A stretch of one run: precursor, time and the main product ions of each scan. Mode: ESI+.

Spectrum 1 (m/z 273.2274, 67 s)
> mz[256.1736]=394
> mz[255.0903]=999
> mz[245.1096]=426
> mz[242.0144]=620
> mz[227.1118]=378
> mz[211.0068]=241
> mz[199.0360]=487
> mz[187.1367]=465
> mz[159.0582]=413
> mz[144.1145]=390

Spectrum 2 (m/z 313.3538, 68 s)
> mz[297.0610]=852
> mz[296.1362]=471
> mz[295.1559]=879
> mz[294.3028]=819
> mz[285.0557]=625
> mz[280.1161]=999
> mz[278.0799]=581
> mz[257.1805]=827
> mz[229.0624]=590
> mz[109.1039]=499

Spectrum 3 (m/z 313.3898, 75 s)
> mz[300.7826]=744
> mz[297.1617]=999
> mz[295.2084]=758
> mz[294.9549]=791
> mz[292.8815]=531
> mz[283.1792]=816
> mz[251.0790]=493
> mz[215.0845]=647
> mz[187.0544]=693
> mz[123.1190]=641

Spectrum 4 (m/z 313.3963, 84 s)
> mz[300.0255]=508
> mz[297.0758]=422
> mz[295.1052]=999
> mz[257.1829]=329
> mz[256.0170]=377
> mz[243.0273]=360
> mz[187.0552]=391
> mz[172.0940]=469
> mz[123.0922]=389
> mz[109.1345]=524

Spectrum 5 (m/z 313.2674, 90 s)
> mz[297.1307]=602
> mz[295.1444]=888
> mz[293.1131]=446
> mz[275.2294]=619
> mz[267.1483]=470
> mz[241.1963]=415
> mz[213.1013]=635
> mz[211.1468]=393
> mz[123.1064]=559
> mz[109.1404]=999

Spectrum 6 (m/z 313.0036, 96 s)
> mz[295.1991]=999
> mz[294.2477]=654
> mz[267.1563]=736
> mz[257.1941]=982
> mz[231.0466]=417
> mz[227.0816]=285
> mz[218.0256]=430
> mz[204.9594]=365
> mz[171.0530]=333
> mz[147.0017]=305

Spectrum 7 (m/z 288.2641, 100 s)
> mz[272.0215]=345
> mz[271.0445]=999
> mz[270.0845]=289
> mz[268.1760]=529
> mz[261.1130]=411
> mz[239.0314]=426
> mz[235.0527]=316
> mz[228.0531]=415
> mz[175.1462]=303
> mz[117.0159]=490

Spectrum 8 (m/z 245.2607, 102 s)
> mz[227.2163]=540
> mz[226.2119]=439
> mz[225.0219]=734
> mz[217.0395]=720
> mz[215.0519]=962
> mz[200.0240]=766
> mz[186.2308]=730
> mz[183.9282]=368
> mz[163.9594]=522
> mz[120.1288]=999

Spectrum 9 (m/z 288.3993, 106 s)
> mz[271.1584]=252
> mz[269.0216]=283
> mz[234.8343]=347
> mz[230.8667]=288
> mz[228.0814]=999
> mz[226.9870]=319
> mz[200.0051]=680
> mz[198.1156]=536
> mz[192.1781]=238
> mz[183.0845]=268

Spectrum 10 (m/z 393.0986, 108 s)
> mz[377.2661]=444
> mz[376.2179]=667
> mz[323.2628]=326
> mz[280.0909]=357
> mz[279.0555]=379
> mz[269.1201]=546
> mz[268.1459]=899
> mz[267.1613]=371
> mz[149.9949]=330
> mz[149.0297]=999

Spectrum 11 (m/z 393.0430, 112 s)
> mz[377.3383]=310
> mz[376.3043]=235
> mz[333.7076]=183
> mz[305.1223]=186
> mz[279.0625]=191
> mz[268.1504]=999
> mz[265.0369]=201
> mz[210.1669]=195
> mz[166.9759]=202
> mz[149.0040]=657

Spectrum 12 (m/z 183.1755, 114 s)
> mz[165.1636]=239
> mz[163.9900]=264
> mz[163.1966]=130
> mz[162.9922]=999
> mz[151.0842]=269
> mz[141.1156]=345
> mz[135.0524]=332
> mz[125.0844]=166
> mz[117.0838]=131

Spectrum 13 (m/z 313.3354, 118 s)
> mz[298.8655]=534
> mz[294.7712]=643
> mz[294.0383]=625
> mz[277.2244]=562
> mz[257.0231]=999
> mz[239.0772]=500
> mz[220.1452]=850
> mz[213.0376]=534
> mz[209.0844]=504
> mz[173.1511]=950

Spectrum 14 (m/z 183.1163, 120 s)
> mz[164.9588]=390
> mz[141.9595]=999
> mz[139.0791]=140
> mz[123.1383]=778
> mz[120.9582]=437

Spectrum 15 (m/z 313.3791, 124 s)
> mz[295.1238]=999
> mz[294.1511]=302
> mz[270.9603]=268
> mz[267.3126]=631
> mz[256.9699]=245
> mz[253.9563]=373
> mz[252.9909]=344
> mz[213.1539]=273
> mz[123.1143]=569
> mz[109.1126]=247

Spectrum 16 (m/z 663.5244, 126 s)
> mz[643.9636]=128
> mz[617.7327]=107
> mz[608.2950]=256
> mz[607.2990]=912
> mz[603.6606]=138
> mz[598.7930]=102
> mz[552.2461]=328
> mz[551.3135]=999
> mz[496.2439]=271
> mz[495.2261]=426

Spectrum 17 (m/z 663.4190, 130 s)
> mz[615.8159]=90
> mz[608.2107]=218
> mz[607.2845]=999
> mz[581.7856]=130
> mz[555.7406]=103
> mz[553.5532]=93
> mz[552.2855]=219
> mz[551.6088]=103
> mz[551.2436]=742
> mz[495.2062]=197

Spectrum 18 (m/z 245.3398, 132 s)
> mz[227.1366]=999
> mz[225.1009]=530
> mz[217.0764]=723
> mz[214.9593]=813
> mz[209.0503]=883
> mz[189.0216]=545
> mz[186.1468]=509
> mz[183.1468]=512
> mz[136.0533]=670
> mz[120.0852]=519

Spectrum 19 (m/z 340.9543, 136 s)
> mz[325.1074]=875
> mz[324.2334]=464
> mz[322.1111]=999
> mz[321.3286]=698
> mz[317.9836]=502
> mz[312.2405]=748
> mz[303.8365]=459
> mz[265.1916]=671
> mz[247.1298]=487
> mz[195.9595]=524

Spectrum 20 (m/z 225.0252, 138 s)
> mz[207.1205]=138
> mz[206.0660]=770
> mz[205.0043]=723
> mz[203.2417]=459
> mz[186.9294]=640
> mz[182.0116]=559
> mz[180.9850]=80
> mz[141.0520]=144
> mz[121.1171]=999
> mz[113.9905]=285

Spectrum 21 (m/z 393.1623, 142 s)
> mz[377.2304]=396
> mz[376.1934]=303
> mz[375.1718]=229
> mz[279.0529]=392
> mz[269.1303]=480
> mz[268.1028]=999
> mz[267.1750]=222
> mz[173.1009]=297
> mz[166.9464]=297
> mz[149.0076]=487

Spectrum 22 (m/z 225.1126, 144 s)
> mz[207.1101]=452
> mz[206.0683]=641
> mz[204.9590]=370
> mz[196.1468]=999
> mz[182.0219]=371
> mz[179.0997]=480
> mz[177.1782]=941
> mz[166.0531]=294
> mz[165.0518]=843
> mz[147.0103]=912

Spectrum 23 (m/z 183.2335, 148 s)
> mz[165.0951]=999
> mz[163.9265]=174
> mz[159.8647]=205
> mz[154.8288]=227
> mz[141.9384]=418
> mz[140.8923]=83
> mz[137.0530]=264
> mz[123.0205]=183
> mz[117.0219]=689

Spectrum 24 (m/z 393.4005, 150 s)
> mz[377.1530]=313
> mz[376.1673]=204
> mz[281.0663]=182
> mz[269.1325]=309
> mz[268.1434]=999
> mz[267.1814]=268
> mz[266.1160]=215
> mz[251.1923]=181
> mz[195.9971]=172
> mz[148.9945]=322

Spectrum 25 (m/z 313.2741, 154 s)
> mz[301.0850]=308
> mz[298.0309]=503
> mz[295.1851]=999
> mz[277.1374]=356
> mz[268.1517]=324
> mz[267.1696]=676
> mz[256.0979]=499
> mz[229.0452]=491
> mz[226.9834]=281
> mz[162.8465]=445

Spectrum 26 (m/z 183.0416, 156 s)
> mz[164.0630]=337
> mz[163.8332]=457
> mz[163.0432]=683
> mz[142.1188]=642
> mz[141.8952]=306
> mz[136.0204]=266
> mz[122.9588]=590
> mz[122.0213]=999
> mz[117.1467]=346
> mz[105.0529]=627

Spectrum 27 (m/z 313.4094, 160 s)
> mz[299.9594]=443
> mz[297.1414]=599
> mz[296.0436]=743
> mz[295.1530]=738
> mz[266.9963]=464
> mz[254.0073]=633
> mz[227.2095]=999
> mz[211.1013]=950
> mz[172.2134]=554
> mz[120.1466]=550

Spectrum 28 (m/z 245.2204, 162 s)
> mz[225.1106]=999
> mz[217.1228]=579
> mz[215.0417]=693
> mz[201.1693]=652
> mz[198.9603]=294
> mz[187.0061]=265
> mz[175.8343]=455
> mz[175.2212]=394
> mz[173.0399]=263
> mz[119.9703]=337

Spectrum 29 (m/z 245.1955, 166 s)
> mz[227.1165]=180
> mz[226.9252]=292
> mz[225.0846]=548
> mz[217.0766]=486
> mz[215.0417]=193
> mz[202.9710]=244
> mz[201.1007]=537
> mz[185.1233]=203
> mz[183.1473]=212
> mz[120.0472]=999

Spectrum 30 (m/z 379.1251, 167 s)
> mz[363.2442]=470
> mz[360.1242]=958
> mz[334.0393]=463
> mz[309.1830]=662
> mz[292.1422]=453
> mz[273.9904]=524
> mz[271.2688]=710
> mz[251.1498]=999
> mz[159.0237]=540
> mz[157.0632]=879

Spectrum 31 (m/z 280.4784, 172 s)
> mz[262.0515]=179
> mz[248.0204]=206
> mz[208.0606]=999
> mz[205.0542]=431
> mz[202.0524]=465
> mz[187.0484]=479
> mz[179.0489]=193
> mz[178.0480]=204
> mz[177.0627]=395
> mz[161.0640]=297

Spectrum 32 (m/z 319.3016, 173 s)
> mz[304.3656]=543
> mz[302.0006]=636
> mz[301.0457]=901
> mz[299.9117]=411
> mz[283.1336]=489
> mz[273.0146]=999
> mz[272.1596]=926
> mz[270.9862]=562
> mz[177.0497]=543
> mz[165.0112]=507

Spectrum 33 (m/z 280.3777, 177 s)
> mz[248.0209]=272
> mz[208.0593]=999
> mz[205.0966]=585
> mz[202.0449]=533
> mz[187.0338]=696
> mz[179.0399]=279
> mz[177.0452]=497
> mz[163.1063]=216
> mz[161.0891]=303
> mz[159.0880]=250

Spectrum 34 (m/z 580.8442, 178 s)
> mz[303.0296]=166
> mz[302.0298]=999
> mz[300.0139]=53
> mz[272.0282]=115

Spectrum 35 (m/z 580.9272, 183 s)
> mz[544.0277]=30
> mz[535.8477]=30
> mz[303.0845]=134
> mz[302.0337]=999
> mz[300.0240]=42
> mz[272.0279]=153

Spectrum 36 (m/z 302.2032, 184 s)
> mz[285.1397]=132
> mz[284.1525]=99
> mz[283.0496]=123
> mz[282.0113]=138
> mz[273.1020]=85
> mz[272.0280]=999
> mz[244.9280]=78
> mz[241.8970]=91
> mz[187.0219]=77
> mz[169.0352]=91

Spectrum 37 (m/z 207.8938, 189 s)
> mz[190.0918]=164
> mz[187.9282]=592
> mz[184.8789]=150
> mz[183.8024]=131
> mz[177.9651]=553
> mz[176.0639]=999
> mz[164.0216]=341
> mz[149.8917]=56
> mz[131.9910]=413
> mz[120.9590]=353

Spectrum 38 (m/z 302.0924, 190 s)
> mz[285.2004]=322
> mz[284.1709]=131
> mz[283.0393]=999
> mz[282.1056]=254
> mz[278.7608]=238
> mz[272.0164]=270
> mz[269.9591]=114
> mz[253.8793]=108
> mz[211.1159]=125
> mz[207.9283]=128

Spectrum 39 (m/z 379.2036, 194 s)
> mz[361.2741]=657
> mz[359.9425]=519
> mz[355.7497]=592
> mz[332.0711]=999
> mz[322.1155]=517
> mz[318.0295]=492
> mz[297.2719]=573
> mz[252.2717]=647
> mz[251.0422]=504
> mz[195.0392]=877

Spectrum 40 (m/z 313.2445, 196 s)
> mz[299.1783]=306
> mz[297.1990]=333
> mz[296.1013]=520
> mz[295.1353]=868
> mz[294.0652]=316
> mz[267.1494]=449
> mz[228.2220]=449
> mz[221.1672]=350
> mz[200.0047]=436
> mz[177.0811]=999

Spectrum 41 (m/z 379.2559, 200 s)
> mz[368.3345]=362
> mz[362.1772]=354
> mz[361.9880]=501
> mz[361.1499]=557
> mz[351.0961]=351
> mz[342.0964]=340
> mz[334.1146]=999
> mz[296.8858]=686
> mz[285.0668]=718
> mz[159.1470]=516

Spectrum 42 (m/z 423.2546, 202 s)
> mz[407.0483]=842
> mz[406.1801]=481
> mz[405.1063]=999
> mz[404.7773]=423
> mz[403.9487]=925
> mz[402.7096]=353
> mz[379.1479]=716
> mz[359.0833]=455
> mz[294.1157]=429
> mz[243.1782]=432

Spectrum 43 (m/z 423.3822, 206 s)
> mz[413.3982]=510
> mz[407.2581]=729
> mz[404.0826]=699
> mz[403.8470]=483
> mz[380.1081]=483
> mz[379.1406]=591
> mz[357.9281]=593
> mz[336.0241]=613
> mz[289.0844]=471
> mz[238.9909]=999

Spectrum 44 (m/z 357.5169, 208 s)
> mz[354.1470]=205
> mz[341.0397]=355
> mz[339.3378]=213
> mz[339.0837]=446
> mz[338.2205]=205
> mz[313.1606]=430
> mz[295.0601]=216
> mz[269.0860]=293
> mz[145.0495]=296
> mz[133.1191]=999

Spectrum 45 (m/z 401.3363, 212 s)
> mz[384.0803]=376
> mz[357.2156]=796
> mz[315.1051]=233
> mz[313.1235]=433
> mz[295.0915]=685
> mz[251.0845]=513
> mz[207.0841]=267
> mz[195.0569]=672
> mz[145.0283]=628
> mz[133.0759]=999

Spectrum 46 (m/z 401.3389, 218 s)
> mz[383.0646]=222
> mz[357.1492]=377
> mz[313.1197]=314
> mz[295.2014]=246
> mz[251.1109]=362
> mz[195.1177]=234
> mz[189.0538]=441
> mz[177.0953]=214
> mz[145.0787]=304
> mz[133.1111]=999

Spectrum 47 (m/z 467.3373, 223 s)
> mz[457.8343]=226
> mz[449.1491]=453
> mz[448.1488]=260
> mz[430.1669]=149
> mz[428.9594]=152
> mz[423.1228]=366
> mz[419.8624]=149
> mz[374.0683]=145
> mz[334.0815]=999
> mz[157.0552]=145

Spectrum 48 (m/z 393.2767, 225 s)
> mz[384.0843]=254
> mz[376.1122]=300
> mz[375.0869]=924
> mz[374.1941]=295
> mz[361.0640]=571
> mz[300.0782]=999
> mz[269.1426]=338
> mz[268.1084]=587
> mz[251.1315]=256
> mz[216.1162]=262

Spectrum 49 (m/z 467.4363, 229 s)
> mz[451.1744]=303
> mz[450.1623]=414
> mz[449.0370]=410
> mz[448.1986]=661
> mz[440.0300]=509
> mz[423.2129]=999
> mz[405.0787]=254
> mz[379.2909]=279
> mz[334.1166]=374
> mz[311.1649]=287

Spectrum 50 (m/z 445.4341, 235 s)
> mz[401.1457]=810
> mz[357.1591]=626
> mz[295.1552]=397
> mz[251.0751]=760
> mz[239.1081]=391
> mz[215.0865]=481
> mz[189.0630]=428
> mz[177.1199]=464
> mz[145.0442]=449
> mz[133.0887]=999

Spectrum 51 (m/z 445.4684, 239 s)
> mz[401.1610]=726
> mz[357.1591]=612
> mz[295.1227]=493
> mz[251.0607]=460
> mz[239.1107]=663
> mz[215.1281]=525
> mz[188.9907]=307
> mz[177.0471]=768
> mz[145.0637]=401
> mz[133.0943]=999

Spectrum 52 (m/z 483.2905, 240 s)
> mz[470.7714]=592
> mz[466.2041]=999
> mz[465.0577]=585
> mz[458.3030]=554
> mz[397.1176]=599
> mz[364.0533]=955
> mz[334.0330]=824
> mz[290.9908]=759
> mz[283.0876]=545
> mz[246.9592]=634

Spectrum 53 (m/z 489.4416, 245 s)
> mz[445.2537]=689
> mz[401.2159]=999
> mz[383.1763]=246
> mz[339.0800]=313
> mz[295.1280]=440
> mz[251.1068]=698
> mz[239.0437]=519
> mz[215.1121]=626
> mz[188.9805]=345
> mz[177.0917]=667

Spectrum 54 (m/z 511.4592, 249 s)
> mz[493.2296]=218
> mz[492.1619]=132
> mz[468.1590]=91
> mz[467.1804]=999
> mz[449.2168]=140
> mz[423.1801]=190
> mz[382.8655]=145
> mz[379.1628]=80
> mz[335.0844]=86
> mz[287.0933]=136

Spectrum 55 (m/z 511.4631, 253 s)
> mz[490.9160]=402
> mz[476.1608]=672
> mz[467.1653]=999
> mz[452.1554]=199
> mz[449.1552]=245
> mz[446.9597]=366
> mz[385.4281]=292
> mz[301.9282]=250
> mz[269.1157]=194
> mz[255.0843]=223

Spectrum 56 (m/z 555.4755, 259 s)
> mz[537.2468]=399
> mz[536.1095]=357
> mz[520.3031]=299
> mz[511.2339]=999
> mz[493.1693]=897
> mz[491.1158]=257
> mz[449.1520]=369
> mz[420.1329]=377
> mz[379.1925]=368
> mz[302.1941]=334

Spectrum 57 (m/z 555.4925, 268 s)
> mz[537.1776]=539
> mz[513.2961]=491
> mz[511.2287]=999
> mz[495.0501]=595
> mz[493.1124]=715
> mz[491.1863]=489
> mz[423.0734]=415
> mz[369.0254]=401
> mz[349.7731]=410
> mz[333.1157]=438

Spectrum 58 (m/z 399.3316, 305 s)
> mz[382.2380]=193
> mz[381.1467]=999
> mz[380.1924]=733
> mz[363.1749]=384
> mz[355.1521]=355
> mz[353.1317]=254
> mz[339.1346]=331
> mz[299.1803]=244
> mz[283.0597]=194
> mz[133.1297]=511

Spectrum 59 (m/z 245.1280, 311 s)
> mz[227.1901]=708
> mz[225.0180]=751
> mz[215.0303]=612
> mz[209.0934]=429
> mz[201.0991]=999
> mz[199.0820]=470
> mz[188.0343]=367
> mz[173.0097]=296
> mz[170.0310]=388
> mz[168.1194]=218

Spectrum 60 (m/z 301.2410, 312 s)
> mz[283.1111]=999
> mz[282.0156]=330
> mz[281.1821]=448
> mz[259.1085]=878
> mz[257.0676]=237
> mz[244.9968]=235
> mz[241.0997]=452
> mz[239.0331]=238
> mz[217.1038]=627
> mz[199.0959]=221

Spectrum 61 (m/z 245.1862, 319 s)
> mz[225.1345]=530
> mz[217.1382]=186
> mz[215.1222]=799
> mz[209.1545]=181
> mz[201.1050]=281
> mz[199.0522]=163
> mz[187.0832]=251
> mz[174.0365]=201
> mz[173.0186]=999
> mz[159.0589]=158

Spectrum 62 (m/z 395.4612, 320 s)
> mz[377.1751]=999
> mz[367.1018]=308
> mz[353.1185]=352
> mz[349.1146]=968
> mz[317.1201]=536
> mz[313.1007]=465
> mz[299.0575]=354
> mz[289.0836]=720
> mz[287.0702]=501
> mz[271.1155]=676

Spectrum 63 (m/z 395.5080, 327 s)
> mz[379.1762]=257
> mz[378.1397]=257
> mz[377.1374]=999
> mz[353.0497]=227
> mz[349.1434]=646
> mz[335.0880]=467
> mz[307.1088]=209
> mz[299.0591]=260
> mz[289.0825]=208
> mz[271.0853]=326

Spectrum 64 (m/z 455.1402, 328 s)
> mz[438.1636]=55
> mz[437.1108]=183
> mz[436.1185]=32
> mz[435.1254]=54
> mz[356.1073]=213
> mz[355.1028]=999
> mz[337.1342]=66
> mz[273.0602]=34

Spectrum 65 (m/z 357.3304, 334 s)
> mz[340.1788]=83
> mz[339.1766]=171
> mz[338.9406]=70
> mz[338.1051]=376
> mz[337.1192]=999
> mz[319.0853]=72
> mz[309.2013]=68
> mz[295.2099]=165
> mz[281.0905]=75
> mz[255.0917]=68

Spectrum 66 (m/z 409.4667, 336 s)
> mz[399.1905]=295
> mz[393.1319]=454
> mz[392.2092]=318
> mz[391.1092]=753
> mz[373.0633]=377
> mz[365.1369]=294
> mz[351.0615]=442
> mz[337.0820]=314
> mz[323.0829]=234
> mz[309.0679]=999

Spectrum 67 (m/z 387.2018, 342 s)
> mz[370.0992]=211
> mz[369.1196]=999
> mz[367.1926]=45
> mz[351.1626]=157
> mz[329.0929]=148
> mz[327.1160]=111
> mz[309.1531]=130
> mz[287.1245]=129
> mz[285.1653]=74
> mz[269.1204]=53

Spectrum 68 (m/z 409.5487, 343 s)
> mz[394.1353]=75
> mz[393.0891]=92
> mz[392.1399]=96
> mz[391.1396]=386
> mz[365.0834]=116
> mz[351.0905]=103
> mz[337.1060]=83
> mz[323.1274]=123
> mz[310.0803]=164
> mz[309.0554]=999

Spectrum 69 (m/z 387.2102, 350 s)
> mz[370.1350]=156
> mz[369.1181]=999
> mz[368.2980]=97
> mz[367.2316]=105
> mz[351.1530]=188
> mz[329.0652]=105
> mz[327.1653]=83
> mz[309.0794]=134
> mz[287.0426]=147
> mz[269.0792]=81

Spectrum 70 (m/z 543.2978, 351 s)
> mz[526.1570]=79
> mz[525.1190]=64
> mz[524.1898]=161
> mz[484.1762]=40
> mz[483.2026]=101
> mz[399.0687]=226
> mz[398.0797]=999
> mz[338.0538]=151
> mz[255.0545]=60
> mz[252.9453]=46

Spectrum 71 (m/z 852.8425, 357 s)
> mz[708.3623]=134
> mz[707.4167]=486
> mz[706.4077]=999
> mz[455.1561]=97
> mz[435.1595]=32
> mz[419.1345]=54
> mz[399.3578]=62
> mz[398.3464]=279

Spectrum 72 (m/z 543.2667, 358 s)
> mz[526.2126]=704
> mz[525.8410]=252
> mz[525.2058]=645
> mz[524.1620]=999
> mz[506.1665]=186
> mz[496.0916]=193
> mz[484.0959]=241
> mz[483.0851]=201
> mz[457.1444]=390
> mz[398.0878]=890

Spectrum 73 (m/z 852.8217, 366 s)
> mz[707.3916]=275
> mz[706.4155]=513
> mz[455.1692]=185
> mz[453.1718]=330
> mz[451.1107]=519
> mz[435.1198]=176
> mz[424.1663]=197
> mz[423.1878]=999
> mz[419.1591]=131
> mz[398.2923]=158

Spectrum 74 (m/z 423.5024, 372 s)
> mz[407.1755]=203
> mz[406.2578]=64
> mz[406.1245]=204
> mz[405.1766]=999
> mz[404.2372]=102
> mz[387.0353]=97
> mz[379.1654]=159
> mz[336.1273]=65
> mz[335.1120]=104
> mz[319.1221]=70

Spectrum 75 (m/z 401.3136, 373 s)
> mz[384.1432]=109
> mz[383.2074]=999
> mz[382.1862]=290
> mz[365.1958]=432
> mz[355.1635]=143
> mz[347.1219]=189
> mz[337.2376]=127
> mz[319.1682]=100
> mz[295.1371]=106
> mz[213.1746]=103

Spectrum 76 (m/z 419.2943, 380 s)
> mz[402.1904]=204
> mz[401.1951]=999
> mz[400.1952]=54
> mz[399.1898]=42
> mz[384.1601]=123
> mz[383.2208]=472
> mz[365.2099]=154
> mz[355.2062]=41
> mz[347.2344]=40
> mz[319.1287]=42

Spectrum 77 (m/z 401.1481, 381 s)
> mz[384.1853]=188
> mz[383.2015]=999
> mz[382.1302]=181
> mz[381.1722]=889
> mz[365.2306]=421
> mz[364.2036]=216
> mz[363.1827]=766
> mz[353.2322]=161
> mz[337.1902]=126
> mz[247.1693]=114

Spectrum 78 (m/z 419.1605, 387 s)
> mz[401.2094]=999
> mz[400.2066]=380
> mz[399.1921]=963
> mz[383.2006]=450
> mz[382.2211]=148
> mz[381.2316]=430
> mz[371.1501]=143
> mz[365.1688]=132
> mz[283.1200]=298
> mz[235.1181]=129

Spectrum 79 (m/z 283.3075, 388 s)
> mz[275.1157]=104
> mz[265.0956]=224
> mz[253.0312]=72
> mz[247.1270]=200
> mz[246.0983]=999
> mz[245.1251]=94
> mz[242.0531]=174
> mz[238.1782]=81
> mz[233.0529]=91
> mz[223.0845]=85

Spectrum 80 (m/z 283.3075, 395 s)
> mz[265.1435]=365
> mz[263.2039]=455
> mz[263.0293]=527
> mz[247.9540]=327
> mz[245.1649]=439
> mz[242.0221]=644
> mz[239.1040]=579
> mz[227.0907]=999
> mz[223.1286]=420
> mz[197.0912]=540

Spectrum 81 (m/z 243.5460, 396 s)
> mz[225.0775]=280
> mz[216.1032]=100
> mz[215.1147]=999
> mz[201.1125]=111
> mz[197.0926]=114
> mz[173.1271]=36

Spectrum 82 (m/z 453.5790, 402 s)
> mz[437.2129]=119
> mz[436.1892]=130
> mz[435.1627]=357
> mz[417.2169]=144
> mz[409.1468]=93
> mz[395.1255]=348
> mz[377.1510]=256
> mz[353.1196]=114
> mz[286.1251]=123
> mz[285.1101]=999

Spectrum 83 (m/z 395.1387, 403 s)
> mz[378.1567]=274
> mz[377.1601]=999
> mz[375.1040]=232
> mz[359.1186]=187
> mz[349.1890]=183
> mz[337.1495]=192
> mz[335.1342]=199
> mz[333.1487]=265
> mz[331.2213]=280
> mz[319.1540]=191

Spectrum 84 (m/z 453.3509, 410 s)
> mz[437.1761]=286
> mz[436.1060]=274
> mz[435.1569]=901
> mz[433.1305]=666
> mz[353.0910]=614
> mz[321.1080]=620
> mz[303.0914]=228
> mz[302.1110]=316
> mz[295.0763]=641
> mz[285.1147]=999

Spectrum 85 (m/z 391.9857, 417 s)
> mz[378.1247]=338
> mz[376.0792]=850
> mz[375.1032]=463
> mz[373.1209]=999
> mz[355.1870]=367
> mz[349.1523]=488
> mz[345.1521]=523
> mz[331.1207]=367
> mz[293.0699]=433
> mz[270.9889]=302

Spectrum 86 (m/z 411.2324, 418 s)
> mz[393.1346]=999
> mz[392.1745]=563
> mz[391.1344]=613
> mz[375.1097]=450
> mz[363.1630]=190
> mz[353.1300]=227
> mz[351.2042]=243
> mz[347.1360]=214
> mz[335.1262]=180
> mz[333.1551]=282

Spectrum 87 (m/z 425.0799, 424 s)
> mz[409.1819]=73
> mz[408.9839]=42
> mz[408.1617]=231
> mz[407.1670]=999
> mz[406.2459]=84
> mz[405.1660]=224
> mz[391.1793]=59
> mz[387.1459]=38
> mz[379.1675]=61
> mz[285.0781]=142

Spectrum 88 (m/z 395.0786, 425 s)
> mz[377.1428]=999
> mz[375.1436]=554
> mz[359.1859]=267
> mz[349.1498]=599
> mz[337.1327]=235
> mz[335.1450]=363
> mz[333.1966]=280
> mz[331.1663]=256
> mz[317.1455]=244
> mz[291.1128]=245

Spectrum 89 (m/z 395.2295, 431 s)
> mz[378.1661]=278
> mz[377.1516]=999
> mz[375.1138]=215
> mz[359.1712]=218
> mz[349.1804]=321
> mz[337.1451]=296
> mz[335.1229]=214
> mz[333.1933]=220
> mz[331.1663]=301
> mz[243.0773]=221

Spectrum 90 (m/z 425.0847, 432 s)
> mz[408.1162]=38
> mz[407.1420]=324
> mz[406.1890]=298
> mz[405.1948]=999
> mz[387.2056]=73
> mz[380.1113]=36
> mz[379.1252]=182
> mz[361.1346]=37
> mz[335.1132]=66
> mz[285.1066]=128

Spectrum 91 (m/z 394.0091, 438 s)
> mz[377.1349]=103
> mz[376.1354]=281
> mz[375.1570]=999
> mz[358.1621]=80
> mz[357.1493]=175
> mz[349.2025]=85
> mz[347.1882]=267
> mz[333.1918]=155
> mz[329.1667]=93
> mz[287.1797]=110

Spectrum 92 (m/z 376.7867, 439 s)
> mz[359.1447]=640
> mz[358.1160]=250
> mz[357.1559]=999
> mz[347.1327]=766
> mz[341.1913]=180
> mz[333.1915]=237
> mz[331.1832]=491
> mz[329.1930]=713
> mz[315.1308]=559
> mz[287.1378]=174

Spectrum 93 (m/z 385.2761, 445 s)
> mz[368.2336]=290
> mz[367.2245]=999
> mz[350.2127]=78
> mz[349.1810]=215
> mz[339.2419]=128
> mz[337.2119]=64
> mz[231.1758]=92
> mz[215.1531]=63
> mz[203.1217]=66
> mz[201.1165]=55

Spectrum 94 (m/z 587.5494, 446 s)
> mz[569.2217]=163
> mz[560.2632]=56
> mz[559.2974]=255
> mz[541.1660]=79
> mz[426.1848]=155
> mz[425.2151]=999
> mz[407.1673]=49
> mz[352.0470]=59
> mz[350.9843]=63
> mz[255.0861]=61

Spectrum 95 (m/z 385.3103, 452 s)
> mz[368.2221]=175
> mz[367.2357]=999
> mz[366.1976]=146
> mz[365.1786]=116
> mz[349.2110]=291
> mz[339.2296]=131
> mz[337.1247]=70
> mz[323.2309]=72
> mz[321.1775]=145
> mz[149.1517]=63

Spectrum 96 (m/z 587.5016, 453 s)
> mz[571.0753]=196
> mz[570.2848]=198
> mz[570.0238]=395
> mz[569.1823]=605
> mz[568.0901]=309
> mz[541.1224]=187
> mz[523.0690]=187
> mz[426.3604]=200
> mz[426.0816]=209
> mz[425.2077]=999

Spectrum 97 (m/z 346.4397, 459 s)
> mz[330.1786]=80
> mz[329.2404]=411
> mz[328.2435]=999
> mz[327.1823]=320
> mz[319.2390]=80
> mz[311.2826]=105
> mz[310.3244]=178
> mz[275.1168]=136
> mz[261.0624]=92
> mz[247.1823]=77

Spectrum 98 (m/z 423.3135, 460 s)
> mz[407.2009]=34
> mz[406.1864]=109
> mz[405.1467]=328
> mz[381.1634]=49
> mz[380.1521]=251
> mz[379.1664]=999
> mz[377.1889]=31
> mz[362.1980]=101
> mz[361.1466]=272

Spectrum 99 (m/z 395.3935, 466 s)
> mz[379.1122]=437
> mz[377.1955]=999
> mz[359.1755]=373
> mz[349.1413]=546
> mz[335.1754]=497
> mz[331.1760]=425
> mz[307.1589]=605
> mz[293.1218]=407
> mz[291.1511]=357
> mz[243.0792]=552

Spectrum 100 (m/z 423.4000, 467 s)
> mz[407.0784]=35
> mz[406.1585]=151
> mz[405.1404]=667
> mz[387.1736]=44
> mz[380.1412]=196
> mz[379.1478]=999
> mz[362.1556]=63
> mz[361.1456]=180

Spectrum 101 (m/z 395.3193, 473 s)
> mz[377.1793]=999
> mz[375.1790]=318
> mz[359.1696]=328
> mz[349.1827]=416
> mz[335.1751]=381
> mz[331.1776]=239
> mz[317.1566]=219
> mz[307.2007]=191
> mz[243.1121]=713
> mz[241.1282]=235

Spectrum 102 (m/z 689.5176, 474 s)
> mz[687.2963]=319
> mz[621.2197]=175
> mz[424.1442]=144
> mz[423.1888]=999
> mz[395.1836]=194
> mz[369.1348]=781
> mz[355.1166]=127
> mz[341.1083]=221
> mz[220.0413]=194
> mz[192.0964]=205

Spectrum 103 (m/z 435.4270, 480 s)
> mz[419.1885]=395
> mz[418.1440]=234
> mz[417.1346]=878
> mz[416.0658]=50
> mz[392.1700]=220
> mz[391.1843]=999
> mz[390.2303]=62
> mz[389.1762]=79
> mz[375.2046]=637
> mz[373.1212]=66

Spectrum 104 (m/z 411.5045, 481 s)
> mz[394.1329]=259
> mz[393.1483]=999
> mz[375.1422]=140
> mz[365.1761]=173
> mz[353.1183]=119
> mz[351.1716]=126
> mz[347.0997]=48
> mz[335.1242]=55
> mz[333.1784]=86
> mz[305.0848]=63

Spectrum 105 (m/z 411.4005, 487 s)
> mz[394.1618]=150
> mz[393.1568]=999
> mz[376.1153]=80
> mz[375.1742]=329
> mz[365.1939]=218
> mz[357.1722]=76
> mz[351.1628]=74
> mz[347.1596]=143
> mz[333.1660]=80
> mz[153.0772]=82

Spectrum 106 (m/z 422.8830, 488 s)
> mz[405.1721]=82
> mz[404.1307]=60
> mz[403.1180]=243
> mz[395.2130]=68
> mz[367.1427]=40
> mz[359.1573]=33
> mz[356.1283]=181
> mz[355.1355]=999

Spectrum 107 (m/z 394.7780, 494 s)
> mz[377.1580]=868
> mz[376.1561]=325
> mz[375.1339]=999
> mz[359.1749]=469
> mz[351.1471]=281
> mz[349.1771]=546
> mz[347.1720]=259
> mz[333.1797]=707
> mz[331.1984]=353
> mz[243.1116]=851

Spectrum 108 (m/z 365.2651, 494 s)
> mz[347.1864]=981
> mz[345.2127]=641
> mz[335.1786]=763
> mz[319.2112]=540
> mz[279.1687]=408
> mz[277.1116]=999
> mz[243.1780]=751
> mz[241.1781]=401
> mz[157.1320]=693
> mz[121.0794]=865

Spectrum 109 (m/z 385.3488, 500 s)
> mz[368.2246]=307
> mz[367.1978]=999
> mz[349.2125]=382
> mz[339.2654]=265
> mz[321.2572]=188
> mz[257.0793]=193
> mz[231.1098]=195
> mz[215.1224]=258
> mz[203.1177]=197
> mz[201.1306]=184

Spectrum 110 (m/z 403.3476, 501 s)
> mz[386.2642]=225
> mz[385.2310]=999
> mz[368.2026]=183
> mz[367.2240]=810
> mz[349.2227]=179
> mz[339.2301]=95
> mz[337.2068]=75
> mz[201.0661]=62
> mz[187.1966]=58
> mz[175.0872]=47

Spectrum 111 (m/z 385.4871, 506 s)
> mz[368.2353]=218
> mz[367.2073]=999
> mz[366.1945]=329
> mz[365.2551]=267
> mz[349.2541]=385
> mz[339.2025]=199
> mz[337.2288]=183
> mz[321.2927]=200
> mz[231.1318]=298
> mz[215.1466]=243

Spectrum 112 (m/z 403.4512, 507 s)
> mz[386.2052]=190
> mz[385.1988]=999
> mz[368.3547]=73
> mz[367.2135]=590
> mz[361.1622]=103
> mz[349.1905]=144
> mz[321.2526]=50
> mz[291.1812]=51
> mz[245.0489]=58
> mz[187.1634]=79

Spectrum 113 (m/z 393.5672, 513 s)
> mz[377.1772]=786
> mz[376.1511]=334
> mz[375.1288]=999
> mz[349.2467]=350
> mz[347.0622]=201
> mz[335.1376]=194
> mz[333.2291]=284
> mz[331.1519]=450
> mz[255.1227]=387
> mz[243.0749]=252

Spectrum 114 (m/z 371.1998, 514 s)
> mz[354.1450]=91
> mz[353.1592]=999
> mz[351.1578]=106
> mz[335.1520]=756
> mz[317.1319]=152
> mz[309.1798]=101
> mz[308.1543]=104
> mz[307.1717]=487
> mz[241.1229]=644
> mz[197.1122]=129

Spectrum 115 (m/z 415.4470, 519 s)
> mz[397.1638]=143
> mz[395.1377]=99
> mz[296.0439]=48
> mz[295.0530]=335
> mz[277.0779]=123
> mz[257.0696]=48
> mz[133.0413]=198
> mz[127.0353]=58
> mz[120.1162]=150
> mz[119.1064]=999

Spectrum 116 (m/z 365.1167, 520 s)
> mz[347.2006]=999
> mz[345.1989]=448
> mz[335.1708]=292
> mz[319.1716]=238
> mz[279.1350]=631
> mz[277.1176]=415
> mz[243.1786]=265
> mz[225.1259]=275
> mz[213.1498]=268
> mz[121.1160]=315

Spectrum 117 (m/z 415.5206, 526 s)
> mz[399.2227]=121
> mz[397.1394]=434
> mz[396.1487]=340
> mz[395.2675]=122
> mz[379.1841]=223
> mz[378.1514]=150
> mz[373.1877]=483
> mz[295.0767]=311
> mz[229.1313]=105
> mz[119.1246]=999

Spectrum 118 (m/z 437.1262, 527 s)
> mz[419.1864]=606
> mz[418.3177]=209
> mz[417.2108]=497
> mz[401.1624]=168
> mz[392.2380]=343
> mz[391.1831]=999
> mz[389.2152]=165
> mz[373.1786]=233
> mz[355.1335]=169
> mz[303.0765]=534

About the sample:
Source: Fungi
Mass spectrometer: amaZon X
Preparation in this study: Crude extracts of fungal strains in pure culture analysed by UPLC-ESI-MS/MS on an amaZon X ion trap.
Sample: setting: root endosphere isolate; material: crude extract of pure fungal culture; method: UPLC-ESI-MS/MS, amaZon X
Study: Metabolomics-based chemotaxonomy of root endophytic fungi - UPLC-ESI-MS/MS dataset
Repository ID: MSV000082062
